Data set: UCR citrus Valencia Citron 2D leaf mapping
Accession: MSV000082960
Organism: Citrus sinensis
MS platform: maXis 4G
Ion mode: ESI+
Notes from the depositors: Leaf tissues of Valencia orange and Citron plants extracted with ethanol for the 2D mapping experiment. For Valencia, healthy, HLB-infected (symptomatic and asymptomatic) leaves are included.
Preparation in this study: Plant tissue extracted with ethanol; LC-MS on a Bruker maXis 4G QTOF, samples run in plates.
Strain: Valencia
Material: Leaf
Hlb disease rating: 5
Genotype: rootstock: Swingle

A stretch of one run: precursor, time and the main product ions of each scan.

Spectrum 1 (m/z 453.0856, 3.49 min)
INTENSE, above 20% of base peak: m/z 203.0707 245.0806
MODERATE, 5-20%: m/z 175.0389 204.0732 187.0386 246.0848
FAINT, below 5%: m/z 453.0833

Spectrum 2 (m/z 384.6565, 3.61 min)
INTENSE, above 20% of base peak: m/z 384.6544 363.1418 249.1050 313.0520
MODERATE, 5-20%: m/z 348.1385 375.1539 221.0778 375.6551 207.0661 120.0593 269.0771 321.0355 294.1159 272.1746 348.3263 353.1585 375.6760 142.9901 279.0789 354.1457 383.1272 147.0466 262.0332 334.1169 340.1242 208.7525 264.0619 304.1159

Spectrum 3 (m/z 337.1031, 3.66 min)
INTENSE, above 20% of base peak: m/z 337.1052
MODERATE, 5-20%: m/z 308.7887 262.1119 109.0957 255.0468 315.1153 272.0956 324.8353 182.1187 277.0864 99.0774 257.1838 223.1125 229.1697 100.9847 119.0805 307.0740 181.1046 197.0571 251.1026 293.0798 183.1126 326.3756 143.0020 175.1289 295.1347 259.0531 156.0452

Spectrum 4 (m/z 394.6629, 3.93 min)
INTENSE, above 20% of base peak: m/z 279.1453 270.1404
MODERATE, 5-20%: m/z 322.1472 331.1425 222.1430 299.0993 261.1276 280.1439 251.1137 231.1222 170.0675 197.0583 158.1150 235.0943 258.1127 291.1329 166.0670 245.1093 74.9747 169.1075 133.0173 211.1427 378.1814 288.1397 311.0972 137.0884 147.0992 186.0856

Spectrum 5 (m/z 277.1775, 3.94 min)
INTENSE, above 20% of base peak: m/z 277.1763 243.1037 234.9523 219.1740 257.9657
MODERATE, 5-20%: m/z 235.9507 242.1864 240.0778 177.1224 252.9603 256.1256 265.2406 193.0887 169.0653 196.0198 250.0340 189.0908 203.0893 243.2389 244.0988 261.1094 159.1175 167.9406 200.9512 203.0671 229.9961 198.9579 201.1693

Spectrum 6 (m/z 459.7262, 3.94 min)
INTENSE, above 20% of base peak: m/z 459.7234
MODERATE, 5-20%: m/z 229.0835 354.1706 441.2566 227.1261 410.2004 450.1661 288.0901 379.1679 294.9514 175.1113 228.1920 179.0373 259.1552 361.1700 380.1178 360.6732 451.7230 137.0611 203.0639 389.1736 393.6856 197.0286 343.9919 346.1122 141.0698 248.0465 253.1970

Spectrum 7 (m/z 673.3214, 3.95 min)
INTENSE, above 20% of base peak: m/z 533.2405 325.2164 465.2989 466.3024 569.3118 326.2171 447.2925
MODERATE, 5-20%: m/z 534.2405 211.1463 223.1489 183.1199 157.1022 393.2467 673.3252 159.1181 247.1537 429.2328 197.1354 655.3062 141.0910 265.1590 601.2681 257.1528 405.2439 224.1516 670.2077 199.1471 231.1368

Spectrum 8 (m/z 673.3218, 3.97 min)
INTENSE, above 20% of base peak: m/z 533.2358 325.2171 465.3033 534.2424 466.3073 326.2160 447.2927 145.0634 673.3163 127.0731 239.1429
MODERATE, 5-20%: m/z 198.1361 211.1430 217.1266 197.1313 209.1359 171.1181 237.1650 231.1380 207.1090 312.1977 375.2347 192.0627 193.1178 259.1415 191.1069 411.2301 409.2314

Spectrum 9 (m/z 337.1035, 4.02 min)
INTENSE, above 20% of base peak: m/z 337.1019
MODERATE, 5-20%: m/z 265.1465 261.3039 273.0975 130.9922 137.0590 243.0125 275.0600 319.1268 236.1066 315.0699 175.1035 189.0922 198.9746 318.1213 325.1102 179.0784 143.0329 175.0136 199.0742 252.1380 264.0904 290.1694 291.1446 188.9572 244.1166 117.0700 295.0837

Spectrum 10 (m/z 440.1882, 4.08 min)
INTENSE, above 20% of base peak: m/z 440.1928 161.1341 397.1251 383.1422 218.0810
MODERATE, 5-20%: m/z 390.1901 359.6610 401.1209 147.1204 373.1993 159.1185 268.1063 203.1791 216.0500 409.0284 178.0548 342.0729 351.1620 181.0890 186.0687 231.0710 205.0855 208.1404 240.0703 354.3452 399.1518 430.6767 184.1225

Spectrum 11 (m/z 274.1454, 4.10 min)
INTENSE, above 20% of base peak: m/z 256.1318 226.0858
MODERATE, 5-20%: m/z 224.1069 234.9499 227.0928 202.0876 257.1422 225.1132 144.0924 241.1171 138.0155 144.0781 245.0479 248.0417 130.8570 264.1031 202.0468 246.0699 216.9384 227.1307
FAINT, below 5%: m/z 183.0738 235.9529 176.0750 237.1880 252.9710 93.0341 190.0296 146.0629

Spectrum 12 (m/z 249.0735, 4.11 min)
INTENSE, above 20% of base peak: m/z 249.0708 96.1318
MODERATE, 5-20%: m/z 238.0738 197.0448 166.9728 99.0454 136.0478 171.0152 179.0045 189.0810 218.0766 246.0823 184.1099 192.9954 192.9360

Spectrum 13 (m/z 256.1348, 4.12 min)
INTENSE, above 20% of base peak: m/z 256.1317 229.0500 189.0547 217.0825 234.9447 223.9564 202.0269 226.0888 201.0529
MODERATE, 5-20%: m/z 172.0795 227.0725 252.9481 149.0636 216.0223 203.0411 237.1857 83.0866 198.0915 213.0899 216.0744 188.0689 223.9323 169.1483 141.0702 196.1077 202.0880 233.0856 176.0677

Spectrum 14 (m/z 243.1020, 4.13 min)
INTENSE, above 20% of base peak: m/z 243.0993 131.0482 189.0550 159.0412 187.0425
MODERATE, 5-20%: m/z 201.0523 176.0798 190.0542 135.1230 147.0450 167.0878 217.0742 228.0358 237.0979 207.1465 175.0348 199.0400 214.0578 191.0575 234.9489 211.0847 212.0863 213.0600 230.0575

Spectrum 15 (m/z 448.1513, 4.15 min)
INTENSE, above 20% of base peak: m/z 396.1439 426.1569 279.0365 324.1224
MODERATE, 5-20%: m/z 219.0184 397.1447 261.0301 203.1063 426.6576 207.1177 201.0041 227.0832 351.1924 93.0701 170.9923 255.1754 417.1417 213.1016 207.0109 431.6997 374.1590 393.1940 380.1749 427.1926 405.1384 189.0033 295.0867 173.0067

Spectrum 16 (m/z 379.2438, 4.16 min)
INTENSE, above 20% of base peak: m/z 379.2447 277.1772
MODERATE, 5-20%: m/z 325.1289 313.1297 317.1183 261.0727 262.1462 360.1836 227.0828 258.1108 121.0304 221.0968 291.1134 244.0944 282.1180 348.8955 133.0636 149.0965 349.1080 300.0623 347.1023 119.0112 134.0572 278.1759 358.0792 158.9920 219.1721 304.0094

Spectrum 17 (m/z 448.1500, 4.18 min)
INTENSE, above 20% of base peak: m/z 396.1417 279.0320 315.1122 396.6521
MODERATE, 5-20%: m/z 426.1548 426.6543 336.1288 261.0306 213.0891 398.1453 426.1130 431.2242 324.1194 191.0082 349.1374 427.1469 140.0412 301.1342 227.0170 95.0865 183.1263 280.0397 293.1078 329.9922 417.1564 434.1131 189.0139 263.0034

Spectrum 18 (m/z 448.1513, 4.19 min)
INTENSE, above 20% of base peak: m/z 245.1392 396.1424 431.2271 426.1545 187.0941 426.6539 396.6538
MODERATE, 5-20%: m/z 219.0179 345.1249 389.1354 432.2347 245.0744 335.3717 110.9740 295.0936 405.2516 336.0663 336.1296 324.1212 398.1443 127.0411 261.0301 334.7145 360.1678 116.9872 157.1016 202.0132 268.9492

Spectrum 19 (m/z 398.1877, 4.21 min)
INTENSE, above 20% of base peak: m/z 398.1888
MODERATE, 5-20%: m/z 389.1879 383.1873 375.6760 376.1866
FAINT, below 5%: m/z 389.6865 366.6750 284.1389 304.1243 341.6741 311.0752 381.1857 223.1039 325.1472 376.1399 396.0784 254.0979 199.0949 288.1256 377.1487 171.0836 320.1614 219.1048 306.0253 348.1190 361.7003 384.6976 389.1382

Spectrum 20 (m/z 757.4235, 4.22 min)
INTENSE, above 20% of base peak: m/z 757.4224 217.1343 373.1880
MODERATE, 5-20%: m/z 626.3326 644.3390 245.1264 486.2692 513.2502 120.0797 400.2188 214.1565 242.1498 740.4036 262.1581 729.4225 203.0690 498.2603 197.1239
FAINT, below 5%: m/z 385.2505 555.2961 276.1426 398.1964 225.1193 329.1833 374.1901 556.2946 617.3569 272.1654

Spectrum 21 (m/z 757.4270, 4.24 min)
INTENSE, above 20% of base peak: m/z 757.4211 217.1346
MODERATE, 5-20%: m/z 373.1896 207.0652 644.3496 337.1887 245.1289 626.3274 355.1946 755.2803 423.0921 262.1543 514.3091 276.1348 627.3043 383.1967 559.2537 197.1346 645.3386 591.4316 462.6925 716.2318 487.2734 587.2553 645.7249 145.0490 486.2676
FAINT, below 5%: m/z 375.2129

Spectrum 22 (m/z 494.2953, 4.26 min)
INTENSE, above 20% of base peak: m/z 494.2993 431.2274 245.1379
MODERATE, 5-20%: m/z 432.2215 415.2222 189.0043 95.0910 473.3129 264.1190 433.2620 145.1061
FAINT, below 5%: m/z 194.1044 435.0151 492.3201 133.0690 337.2192 85.0666 89.0595 244.1203 273.1153 109.0275 223.0800 325.1896 351.2640 491.2286 227.1291 240.0174 279.0619

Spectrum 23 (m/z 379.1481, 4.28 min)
INTENSE, above 20% of base peak: m/z 347.1262 316.1270 307.1190 177.0081 325.1324 158.9985 98.9765
MODERATE, 5-20%: m/z 338.1214 116.9857 161.0616 195.0160 281.1210 348.1241 219.0168 299.1138 309.1180 294.1297
FAINT, below 5%: m/z 347.0842 95.0497 308.1024 325.2173 195.1165 147.1183 265.1125 137.0284 219.1186 317.1180 328.1313

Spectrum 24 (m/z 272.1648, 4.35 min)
INTENSE, above 20% of base peak: m/z 188.0719 257.0702 272.1667
MODERATE, 5-20%: m/z 261.1058 203.0970 189.0729 197.0716 134.9987 226.0921 151.0774 229.0842 208.0814 213.0859 251.1005 261.1598 175.9419 204.0910 245.0475 257.1953 165.1290 183.0645 229.0427 115.0745 149.0998 183.1817 202.0805 243.0963 188.1058

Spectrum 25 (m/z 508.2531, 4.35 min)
INTENSE, above 20% of base peak: m/z 491.2297 161.0605 385.2035 455.2096 411.2229 341.2050 175.0764 492.2309 289.0481 245.1184
MODERATE, 5-20%: m/z 204.0743 473.2184 489.1974 203.0652 229.0931 145.0644 508.2467 279.1755 409.2014 171.0815 163.0357 427.2148 369.2075 134.0592 413.1545 293.1190 349.6918 471.2049

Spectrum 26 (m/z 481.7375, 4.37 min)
INTENSE, above 20% of base peak: m/z 481.7401
MODERATE, 5-20%: m/z 472.7340
FAINT, below 5%: m/z 473.2363 467.7392 468.2420 474.7463 466.7260 469.2610 319.1305 375.1899 467.2156 479.2473 436.7325 338.1543 237.1664 255.1079 327.1445 421.9892 304.1098 436.2278 127.9218 207.1318 312.1202 469.7384 210.0855 215.1466 284.1013 304.1355

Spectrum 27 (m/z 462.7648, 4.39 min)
INTENSE, above 20% of base peak: m/z 86.0966 413.2271
MODERATE, 5-20%: m/z 321.1612 424.2592 197.1290 397.7084 462.7659 242.1085 303.1287 128.0616 425.2621 123.0849 402.3445 233.1236 230.0771 397.2161 369.1180 318.1476 332.6978 158.9909 289.1120 376.1322 383.2331 119.0489 169.1301 414.7471 350.8748 181.1000

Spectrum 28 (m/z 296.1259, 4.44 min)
INTENSE, above 20% of base peak: m/z 296.1242
MODERATE, 5-20%: m/z 277.2138 258.0935 187.0346 285.1473 132.0398 189.1087 107.0845 161.1243 221.0716 272.0790 279.0530 155.0134 235.2410 205.0852 218.1235 282.0868 248.9990 273.0786 90.9791 97.9910 125.0225 265.0798 177.1349 279.2242
FAINT, below 5%: m/z 133.9715 164.0468 243.1012

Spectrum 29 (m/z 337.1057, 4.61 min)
INTENSE, above 20% of base peak: m/z 337.1074
MODERATE, 5-20%: m/z 282.1025 261.1140 306.1207 286.1110 316.1344 189.1312 256.0960 294.1058 97.9942 198.0990 297.0918 299.2046 273.0853 216.7723 234.0895 257.1298 149.0661 229.0981 253.0992 180.1051 204.0872 283.0699 195.1100 219.0886 223.0845 281.0521 288.1124

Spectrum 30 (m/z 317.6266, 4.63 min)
INTENSE, above 20% of base peak: m/z 283.1020 238.1051 252.1034 229.0996 274.0997 216.1111
MODERATE, 5-20%: m/z 208.0925 295.1134 217.1035 243.0993 222.0939 155.0549 216.0894 81.0327 239.0920 306.1168 225.0960 286.1078 230.0880 253.0900 226.1059 265.0899 291.0986 234.0931 97.9922 189.1309 273.0818 133.1017

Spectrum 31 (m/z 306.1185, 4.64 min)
INTENSE, above 20% of base peak: m/z 283.1041 243.0952 267.0646 238.1060 213.0842 274.0959 174.0664 259.0997 252.0997 285.0715 155.0561 295.1145
MODERATE, 5-20%: m/z 182.0620 265.0917 281.0765 214.0417 239.0584 258.0506 294.1010 200.1131 273.0778 239.0911 269.0698 187.0760 268.0752 226.1029 269.0932 289.2785

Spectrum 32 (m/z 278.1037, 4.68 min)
INTENSE, above 20% of base peak: m/z 166.0502
MODERATE, 5-20%: m/z 113.0588 253.9691 121.0334 148.0394 269.1105 121.1038 174.9935 193.1282 203.9325 227.0764 155.1025 236.9450 268.2475 207.1025 271.9651 216.9537 120.9776 252.9511 266.9468
FAINT, below 5%: m/z 167.0504 274.0706 234.9522 212.9222

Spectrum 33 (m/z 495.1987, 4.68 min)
INTENSE, above 20% of base peak: m/z 495.1965
MODERATE, 5-20%: m/z 493.1808 187.0766 397.1929 309.0539 372.8611 458.1817 406.0917 147.0402 267.0640 447.0569 269.1876 235.1423 439.0485 229.1117 320.1732 481.1535 259.0398 423.4808 263.9130 297.2238 298.1518 400.0554 475.0190 146.9841 271.1279 475.2230 205.0855

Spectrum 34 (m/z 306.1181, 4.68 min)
INTENSE, above 20% of base peak: m/z 259.0985 134.0581 198.1329 304.0432 272.1327
MODERATE, 5-20%: m/z 288.0216 294.0941 116.0070 260.0937 220.1260 244.0849 213.1512 255.0549 286.1075 225.0149 282.0938 252.0557 264.0665 248.0770 285.1244 229.0465 265.0381 145.1008 196.0914 197.0157 258.9252 274.2063 284.0307

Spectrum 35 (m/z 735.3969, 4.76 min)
INTENSE, above 20% of base peak: m/z 379.1916 159.0080
MODERATE, 5-20%: m/z 735.3872 449.1603 207.0728 441.3320 231.1085 221.0671 433.3160 173.1345 381.1918 376.1217 469.3161 185.1275 271.0435 289.1302 656.3227 451.3219 452.2935 264.0646 433.0341 731.9894 263.2032 224.0951 398.0958 548.1602 336.8732 408.1888

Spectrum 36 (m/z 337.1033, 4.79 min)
INTENSE, above 20% of base peak: m/z 282.0959 337.1073 294.1028
MODERATE, 5-20%: m/z 283.0985 305.1101 291.1026 268.0961 251.0916 285.0918 260.1047 264.0894
FAINT, below 5%: m/z 95.0136 273.0900 229.1001 193.0683 239.0979 294.9217 296.1050 279.0946 317.1386 212.0944 229.0721 163.0527 164.0564 235.1463 284.8272 189.0565 215.0997

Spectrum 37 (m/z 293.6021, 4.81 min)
INTENSE, above 20% of base peak: m/z 282.0914 251.0696 273.0914 171.0819 175.0380 253.2464 237.2998 217.0495 162.9908 207.0725 241.0618 197.0458 260.1794 255.0822 291.1046 247.1003 250.0673 264.1693 290.0818 233.0662 248.0741
MODERATE, 5-20%: m/z 185.1330 252.0789 263.0635 277.1205 109.0968 196.1260 232.0899

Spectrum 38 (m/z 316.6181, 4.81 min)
INTENSE, above 20% of base peak: m/z 282.0935
MODERATE, 5-20%: m/z 294.1038 283.0949
FAINT, below 5%: m/z 251.0868 291.0969 207.0864 259.0907 207.0721 282.0412 150.0631 175.0373 273.0920 110.9781 215.0805 257.1144 285.1059 217.1256 282.2752 149.0629 187.1079 225.0436 173.0537 224.0817 202.0732 145.1006 268.1033 292.1216 181.0987

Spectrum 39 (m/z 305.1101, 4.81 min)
INTENSE, above 20% of base peak: m/z 282.0935 283.0967 259.0959 134.0603 291.1078 199.0762
MODERATE, 5-20%: m/z 251.0998 193.2048 252.1056 145.1044 274.1050 133.0656 199.0995 170.0573 198.1391 136.0472 197.0932 303.1764 246.0839 274.0761 222.0778 269.1048 294.1032 301.1216 255.0449 162.0691 95.0466 178.0504

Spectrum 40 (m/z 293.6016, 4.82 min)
INTENSE, above 20% of base peak: m/z 282.0963
MODERATE, 5-20%: m/z 219.1313 173.0587 259.0945 270.9048 285.1022 195.0684 273.0942 275.0447 291.0981 255.0840 201.0630 168.0620 171.9931 239.0790 248.0883 170.0168 191.0567 208.1172 246.1032 269.1012 275.1697 283.1003 290.9733 240.1639 124.0473 144.0375 197.1274

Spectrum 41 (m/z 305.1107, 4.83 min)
INTENSE, above 20% of base peak: m/z 282.0969 303.1396
MODERATE, 5-20%: m/z 283.0983 272.1151 123.1232 147.1139 291.0643 303.1023 162.0664 214.8318 275.0532 147.0804 273.7825 281.1070 293.2140 296.0924 250.0661 273.0869 205.0557 217.0983 229.0797 302.0859 210.0428 237.0376 259.0959 137.0598 141.1014 158.0621

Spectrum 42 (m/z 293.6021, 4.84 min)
INTENSE, above 20% of base peak: m/z 282.0943
MODERATE, 5-20%: m/z 251.0660 246.1027 251.0941 272.1429 282.2021 197.1055 272.0935 289.0950 273.0985 282.0545 269.0861 203.0800 222.0835 237.0870 290.1513 275.7433 133.0579 181.0982 187.1494 202.0769 271.0381 209.0963 217.0785 236.1576 287.9005 185.0472 275.8283

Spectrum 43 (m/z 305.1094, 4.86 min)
INTENSE, above 20% of base peak: m/z 303.1075 288.0802 259.0953 282.0937 289.0857 287.0784
MODERATE, 5-20%: m/z 131.0505 273.0532 245.0664 94.0788 260.1010 278.0914 259.0420 192.0693 197.0946 303.0639 284.9583 252.9366 229.0859 303.0416 199.0691 218.0357 227.1103 273.2165 129.0018 141.0563 274.1080 292.1180

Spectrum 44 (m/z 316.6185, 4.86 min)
INTENSE, above 20% of base peak: m/z 282.0940
MODERATE, 5-20%: m/z 149.0579 294.1068 273.0956 282.0596 229.0994 220.0986 150.0620 251.0920 291.0993 210.0542 249.0721 224.1043 266.0862 295.8921 141.0677 161.0598 246.0904 284.8290
FAINT, below 5%: m/z 193.0772 260.0957 269.1129 283.0920 227.0806 214.0824 231.0861 252.0911 228.0792

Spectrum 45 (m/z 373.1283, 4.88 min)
INTENSE, above 20% of base peak: m/z 343.0787 312.0785 329.0989 259.0988 327.1627 354.8867 205.0766 298.0786 326.8087 315.0858 294.3622 310.1544 319.0150 224.0440 245.0979 256.0367 350.9714 145.1005 213.0840 325.8874 336.1142 335.0181 191.0355 224.1139 296.8639 245.1178 284.0599 329.0173

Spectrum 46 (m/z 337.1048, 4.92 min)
INTENSE, above 20% of base peak: m/z 337.1027
MODERATE, 5-20%: m/z 198.0826 235.0775 335.1276 294.9235 262.0040 294.1131 268.0229 236.1798 164.1052 199.0565 219.0275 303.1327 282.0934 243.0932 217.0874 317.1820 154.0757 300.0859 228.1092 273.0914 335.2294 209.1096 315.0837 270.7736 313.9927 226.0702 244.0869

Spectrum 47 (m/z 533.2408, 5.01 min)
INTENSE, above 20% of base peak: m/z 533.2409 369.2060 455.2065 515.2283 409.2016 413.1963 411.2103 183.0814 189.1283 437.1905 530.2508
MODERATE, 5-20%: m/z 243.1062 345.1743 161.0612 145.1021 260.0262 393.2166 495.2056 364.1288 245.1661 391.1933 431.2090 473.2170 516.2250 185.0563 229.1022 117.0691 194.1111

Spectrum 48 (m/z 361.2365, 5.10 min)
INTENSE, above 20% of base peak: m/z 259.1724 361.2370 125.0626
MODERATE, 5-20%: m/z 277.1812 319.1808 257.1224 356.9225 221.1090 237.1201 143.0667 258.0159 202.1294 337.1609 115.0711 247.0593 334.4056 81.0364 317.9202 201.1215 345.1390 217.0976 254.0604 315.0737 320.8946 168.0909 175.0405 269.0789 359.1432

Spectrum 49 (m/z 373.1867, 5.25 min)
INTENSE, above 20% of base peak: m/z 373.1823 187.0957 134.0605 111.0444 327.1606
MODERATE, 5-20%: m/z 234.1197 116.0638 232.1248 345.0564 325.8935 245.1475 306.0985 327.0662 369.0167 90.9718 281.1430 309.8900 101.0586 113.0937 313.1440 320.0768 356.8225 331.9318 135.0647 136.9865 141.0213 188.1082 265.0735

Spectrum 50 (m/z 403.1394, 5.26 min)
INTENSE, above 20% of base peak: m/z 403.1432 373.0920
MODERATE, 5-20%: m/z 375.1082 329.0681 183.0313 211.0188 141.0380 357.0626 378.0506 343.1974 343.3434 189.1664 284.0768 356.1379 360.1679 213.1595 342.1105 350.9019 195.0744 228.9456 260.1708 355.0826 379.0587 139.1408 248.1183 284.9137 287.0941 320.8752

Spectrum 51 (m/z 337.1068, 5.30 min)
INTENSE, above 20% of base peak: m/z 337.1024 98.9761 252.1000 243.0974
MODERATE, 5-20%: m/z 176.0248 95.0479 201.0944 312.9255 116.9875 234.0909 294.8966 215.1120 294.9268 335.4102 181.0970 225.0936 335.1433 178.0102 251.1010 147.0880 277.0939 233.0962 250.9944 181.0386 136.0062 171.1154 273.1073 105.0479
